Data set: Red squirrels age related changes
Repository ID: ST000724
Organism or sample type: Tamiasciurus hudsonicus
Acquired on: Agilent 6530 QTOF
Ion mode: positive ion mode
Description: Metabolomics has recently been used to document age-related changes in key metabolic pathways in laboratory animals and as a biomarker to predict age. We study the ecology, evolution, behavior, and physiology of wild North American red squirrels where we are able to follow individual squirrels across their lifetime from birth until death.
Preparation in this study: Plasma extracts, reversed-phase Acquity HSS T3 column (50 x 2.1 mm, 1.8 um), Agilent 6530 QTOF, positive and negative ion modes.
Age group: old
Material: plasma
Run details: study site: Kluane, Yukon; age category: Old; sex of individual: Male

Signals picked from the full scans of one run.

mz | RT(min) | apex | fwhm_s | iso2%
177.055 | 15.17 | 1.9e4 | 5 | -
253.142 | 15.23 | 8.8e5 | 6 | 2
213.149 | 15.23 | 4.6e5 | 5 | 1
250.133 | 15.23 | 7.9e4 | 5 | -
231.159 | 15.23 | 7.1e4 | 6 | -
248.186 | 15.23 | 4.2e4 | 6 | -
499.259 | 15.23 | 4.1e4 | 5 | 12
483.293 | 15.23 | 3.6e4 | 5 | -
135.057 | 15.23 | 3.0e4 | 6 | -
195.138 | 15.23 | 2.0e4 | 6 | -
365.209 | 15.23 | 1.9e4 | 4 | -
155.570 | 15.23 | 7.5e4 | 6 | -
315.112 | 15.23 | 3.5e4 | 6 | -
158.154 | 15.45 | 2.3e4 | 6 | -
387.215 | 15.60 | 3.6e4 | 5 | 7
347.222 | 15.62 | 2.4e4 | 5 | 7
179.107 | 15.72 | 4.6e4 | 5 | -
387.215 | 15.78 | 4.0e4 | 5 | 6
274.184 | 15.93 | 7.0e4 | 5 | 6
537.267 | 15.94 | 2.0e4 | 10 | 9
244.191 | 16.01 | 5.2e4 | 5 | -
226.180 | 16.01 | 3.6e4 | 5 | -
266.173 | 16.02 | 7.5e4 | 5 | 3
535.252 | 16.20 | 4.8e4 | 5 | -
319.229 | 16.20 | 1.9e4 | 5 | -
463.270 | 16.21 | 2.2e4 | 5 | 8
521.272 | 16.22 | 2.1e4 | 5 | 8
228.196 | 16.31 | 3.2e4 | 6 | 2
282.205 | 16.32 | 3.1e4 | 6 | 3
384.275 | 16.44 | 5.1e4 | 5 | 5
409.164 | 16.64 | 3.0e4 | 5 | 5
323.184 | 16.71 | 5.8e4 | 5 | 4
263.128 | 16.76 | 2.2e4 | 5 | -
279.158 | 16.88 | 2.8e4 | 5 | -
353.230 | 16.96 | 2.3e4 | 9 | -
367.174 | 17.01 | 1.1e5 | 5 | -
169.159 | 17.01 | 3.3e4 | 5 | -
362.219 | 17.01 | 3.1e4 | 5 | 6
267.158 | 17.10 | 2.3e5 | 5 | -
227.164 | 17.10 | 3.7e4 | 5 | -
245.175 | 17.10 | 2.4e4 | 5 | -
309.205 | 17.13 | 4.3e4 | 5 | 4
325.200 | 17.24 | 1.2e5 | 5 | 4
249.186 | 17.24 | 2.9e4 | 5 | -
285.208 | 17.24 | 2.6e4 | 5 | -
267.196 | 17.25 | 3.6e4 | 4 | -
249.185 | 17.25 | 2.9e4 | 4 | -
276.200 | 17.26 | 3.1e4 | 5 | 7
309.170 | 17.28 | 2.5e4 | 4 | -
141.959 | 17.39 | 4.1e4 | 539 | -
300.200 | 17.46 | 1.7e5 | 5 | 7
311.188 | 17.48 | 2.0e4 | 4 | -
333.170 | 17.49 | 2.8e4 | 5 | -
195.102 | 17.54 | 2.5e5 | 5 | 2
167.070 | 17.54 | 2.8e4 | 6 | -
386.291 | 17.61 | 2.6e5 | 5 | 4
311.220 | 17.64 | 9.5e4 | 4 | 3
271.227 | 17.64 | 5.2e4 | 4 | 3
253.216 | 17.64 | 3.0e4 | 5 | -
461.254 | 17.75 | 2.0e4 | 5 | 8
291.158 | 17.97 | 2.8e4 | 4 | -
824.572 | 18.01 | 4.5e4 | 7 | -
815.335 | 18.02 | 5.0e5 | 6 | -
815.085 | 18.02 | 4.6e5 | 6 | -
814.836 | 18.02 | 2.5e5 | 6 | -
815.834 | 18.02 | 2.4e5 | 6 | -
820.829 | 18.02 | 6.7e4 | 7 | -
820.580 | 18.02 | 6.0e4 | 7 | -
820.331 | 18.02 | 3.5e4 | 7 | -
828.314 | 18.02 | 1.9e4 | 7 | -
824.821 | 18.03 | 4.6e4 | 7 | -
824.322 | 18.03 | 2.5e4 | 7 | -
828.565 | 18.03 | 2.3e4 | 8 | -
239.163 | 18.15 | 3.9e4 | 5 | -
281.174 | 18.16 | 1.9e4 | 5 | -
309.205 | 18.17 | 3.5e4 | 5 | -
337.106 | 18.34 | 6.0e4 | 5 | 4
239.163 | 18.34 | 1.9e4 | 5 | -
461.255 | 18.50 | 2.2e4 | 5 | -
462.267 | 18.54 | 2.0e4 | 9 | -
538.280 | 18.54 | 4.5e4 | 9 | 11
357.203 | 18.54 | 2.3e4 | 4 | -
554.248 | 18.54 | 2.1e4 | 10 | 14
498.290 | 18.55 | 7.9e4 | 9 | 10
480.279 | 18.55 | 4.1e4 | 9 | 11
371.220 | 18.56 | 2.7e4 | 5 | -
331.227 | 18.56 | 2.6e4 | 5 | -
437.195 | 18.59 | 2.5e5 | 6 | 5
415.213 | 18.59 | 2.5e5 | 5 | 5
302.216 | 18.59 | 1.1e5 | 5 | 6
432.239 | 18.59 | 9.4e4 | 6 | 5
851.398 | 18.59 | 7.3e4 | 4 | 17
716.420 | 18.59 | 6.6e4 | 4 | 16
477.300 | 18.77 | 2.2e4 | 5 | 17
357.188 | 18.77 | 2.1e4 | 5 | -
237.148 | 18.78 | 5.6e4 | 5 | -
697.305 | 18.79 | 2.5e4 | 9 | 12
620.401 | 18.85 | 4.6e4 | 5 | 8
437.196 | 18.93 | 2.9e4 | 5 | -
125.987 | 18.96 | 8.1e4 | 557 | -
84.960 | 18.97 | 3.1e4 | 307 | -
580.370 | 19.00 | 3.8e4 | 6 | 8
249.183 | 19.03 | 2.8e4 | 5 | -
328.231 | 19.12 | 3.0e4 | 5 | -
343.296 | 19.21 | 3.0e4 | 5 | -
353.230 | 19.28 | 2.2e4 | 5 | -
249.183 | 19.28 | 1.9e4 | 5 | -
395.205 | 19.30 | 2.6e4 | 5 | 6
874.580 | 19.31 | 2.2e4 | 14 | -
999.376 | 19.32 | 3.0e4 | 14 | -
849.938 | 19.32 | 2.9e4 | 13 | -
874.824 | 19.32 | 2.1e4 | 13 | -
874.701 | 19.34 | 2.3e4 | 13 | -
971.217 | 19.35 | 4.8e4 | 13 | -
971.077 | 19.35 | 4.7e4 | 14 | -
971.358 | 19.35 | 4.3e4 | 13 | -
971.498 | 19.35 | 3.2e4 | 13 | -
849.816 | 19.35 | 2.8e4 | 13 | -
971.637 | 19.35 | 2.3e4 | 13 | -
850.062 | 19.35 | 2.4e4 | 13 | -
999.235 | 19.35 | 2.2e4 | 13 | -
970.936 | 19.36 | 3.4e4 | 13 | -
849.687 | 19.36 | 2.0e4 | 13 | -
418.318 | 19.43 | 6.8e4 | 5 | 4
437.195 | 19.45 | 4.1e4 | 5 | 5
634.417 | 19.46 | 5.5e4 | 6 | 9
411.179 | 19.47 | 8.9e4 | 6 | -
299.202 | 19.47 | 3.0e4 | 5 | -
512.336 | 19.57 | 2.3e4 | 5 | 7
335.237 | 19.60 | 2.0e4 | 3 | -
303.158 | 19.64 | 3.4e4 | 5 | -
503.335 | 19.68 | 3.5e4 | 5 | 7
445.332 | 19.69 | 5.0e4 | 4 | 7
335.221 | 19.72 | 4.3e4 | 5 | -
606.342 | 19.74 | 3.3e4 | 5 | 12
331.191 | 19.77 | 2.2e4 | 5 | -
261.147 | 19.86 | 6.0e4 | 5 | -
239.165 | 19.86 | 2.7e4 | 5 | -
606.343 | 19.87 | 3.1e4 | 5 | 12
371.205 | 20.02 | 9.6e4 | 5 | 4
851.549 | 20.02 | 3.4e4 | 4 | 17
481.354 | 20.03 | 3.9e5 | 4 | 6
503.335 | 20.03 | 1.3e5 | 5 | 6
983.680 | 20.03 | 8.3e4 | 4 | 21
519.258 | 20.08 | 3.7e4 | 5 | -
354.247 | 20.10 | 1.9e4 | 5 | -
261.147 | 20.11 | 3.8e4 | 7 | -
239.165 | 20.11 | 2.3e4 | 6 | -
464.284 | 20.18 | 1.9e4 | 11 | -
335.220 | 20.25 | 7.7e4 | 6 | -
263.163 | 20.25 | 9.6e4 | 5 | -
241.180 | 20.25 | 3.2e4 | 5 | -
337.236 | 20.40 | 8.4e4 | 6 | -
409.221 | 20.42 | 7.5e4 | 4 | 4
421.222 | 20.54 | 1.0e5 | 5 | 4
205.195 | 20.54 | 4.1e4 | 5 | -
335.221 | 20.54 | 2.1e4 | 6 | -
416.266 | 20.54 | 2.0e4 | 5 | 7
251.164 | 20.55 | 2.1e4 | 4 | -
455.335 | 20.62 | 2.6e4 | 4 | -
359.221 | 20.68 | 2.0e4 | 5 | -
545.181 | 20.75 | 3.6e4 | 5 | 7
567.163 | 20.75 | 8.6e4 | 5 | 7
301.142 | 20.80 | 5.2e4 | 4 | -
289.154 | 20.85 | 7.2e4 | 4 | -
267.173 | 20.86 | 7.8e4 | 4 | -
339.251 | 20.88 | 6.2e4 | 5 | 3
938.071 | 20.89 | 3.4e4 | 8 | -
385.221 | 20.90 | 5.0e4 | 5 | 4
937.804 | 20.90 | 4.6e4 | 4 | -
935.024 | 20.90 | 4.9e4 | 7 | -
301.142 | 20.97 | 2.6e5 | 4 | 2
279.160 | 20.97 | 9.5e4 | 4 | -
579.292 | 20.97 | 6.9e4 | 4 | 9
205.086 | 20.97 | 5.7e4 | 4 | -
149.023 | 20.97 | 3.8e4 | 4 | -
315.197 | 21.02 | 2.2e4 | 4 | -
337.231 | 21.04 | 3.8e4 | 6 | -
385.223 | 21.08 | 2.0e4 | 4 | -
974.147 | 21.12 | 2.8e4 | 7 | -
973.809 | 21.13 | 4.9e4 | 6 | -
974.043 | 21.13 | 3.8e4 | 6 | -
970.692 | 21.18 | 3.6e4 | 4 | -
970.932 | 21.18 | 2.8e4 | 6 | -
357.204 | 21.29 | 2.3e4 | 4 | -
339.251 | 21.30 | 3.2e4 | 4 | 5
533.274 | 21.35 | 2.8e4 | 4 | 7
421.234 | 21.51 | 2.9e4 | 3 | -
493.361 | 21.55 | 2.0e4 | 3 | -
339.195 | 21.56 | 3.6e4 | 4 | -
777.403 | 21.56 | 3.1e4 | 6 | 13
426.358 | 21.59 | 2.5e4 | 3 | 7
349.235 | 21.59 | 2.4e4 | 4 | -
319.225 | 21.60 | 1.1e5 | 4 | 4
279.232 | 21.60 | 8.8e4 | 3 | 4
317.209 | 21.61 | 3.9e4 | 4 | -
295.226 | 21.61 | 1.9e4 | 8 | -
468.310 | 21.65 | 8.9e4 | 3 | 5
490.292 | 21.65 | 4.7e4 | 4 | 5
440.314 | 21.66 | 1.9e4 | 4 | -
